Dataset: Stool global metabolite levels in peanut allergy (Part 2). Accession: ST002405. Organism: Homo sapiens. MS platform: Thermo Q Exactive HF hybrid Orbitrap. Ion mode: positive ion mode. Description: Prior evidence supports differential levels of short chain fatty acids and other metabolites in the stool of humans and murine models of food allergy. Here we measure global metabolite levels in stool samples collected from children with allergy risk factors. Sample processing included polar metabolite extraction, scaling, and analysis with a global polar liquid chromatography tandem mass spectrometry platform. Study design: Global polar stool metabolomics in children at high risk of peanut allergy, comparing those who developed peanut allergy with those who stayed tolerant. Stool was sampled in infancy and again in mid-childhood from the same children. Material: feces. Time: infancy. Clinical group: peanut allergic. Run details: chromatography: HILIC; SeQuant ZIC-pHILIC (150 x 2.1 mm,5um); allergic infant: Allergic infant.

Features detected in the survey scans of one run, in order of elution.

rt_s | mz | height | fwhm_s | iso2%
9 | 130.087 | 5.1e5 | 12 | -
9 | 95.061 | 3.9e5 | 6 | -
9 | 354.284 | 2.7e5 | 12 | -
9 | 126.056 | 2.1e5 | 8 | -
9 | 173.129 | 1.6e5 | 6 | -
11 | 171.150 | 6.8e5 | 27 | -
11 | 151.097 | 1.4e5 | 11 | -
14 | 123.056 | 1.9e5 | 14 | -
19 | 128.071 | 2.1e5 | 13 | -
63 | 139.018 | 5.6e5 | 138 | -
78 | 168.946 | 6.3e5 | 134 | -
78 | 152.129 | 2.0e5 | 29 | -
78 | 338.341 | 1.8e5 | 112 | -
79 | 135.102 | 6.2e5 | 137 | -
81 | 163.133 | 2.8e5 | 153 | -
104 | 338.342 | 1.7e5 | 11 | -
125 | 72.082 | 9.5e5 | 151 | -
128 | 90.056 | 2.2e5 | 9 | -
128 | 234.078 | 1.7e5 | 36 | -
138 | 234.078 | 1.6e5 | 16 | -
139 | 90.056 | 2.0e5 | 13 | -
151 | 213.099 | 1.6e5 | 17 | -
154 | 103.124 | 1.4e5 | 151 | -
155 | 234.078 | 5.5e5 | 7 | 2
159 | 171.113 | 7.2e5 | 146 | -
167 | 155.071 | 2.4e5 | 18 | -
170 | 297.280 | 9.7e5 | 12 | -
170 | 300.200 | 3.9e5 | 16 | -
170 | 338.343 | 2.5e5 | 18 | -
173 | 283.264 | 4.2e5 | 18 | -
173 | 165.092 | 2.0e5 | 23 | -
174 | 393.287 | 9.1e5 | 13 | -
174 | 318.301 | 3.9e5 | 14 | -
174 | 284.295 | 3.8e5 | 14 | -
174 | 380.117 | 3.7e5 | 12 | -
174 | 328.322 | 3.7e5 | 15 | -
174 | 332.317 | 2.8e5 | 16 | -
174 | 326.306 | 2.5e5 | 12 | -
174 | 316.285 | 1.9e5 | 15 | -
174 | 377.198 | 1.8e5 | 13 | -
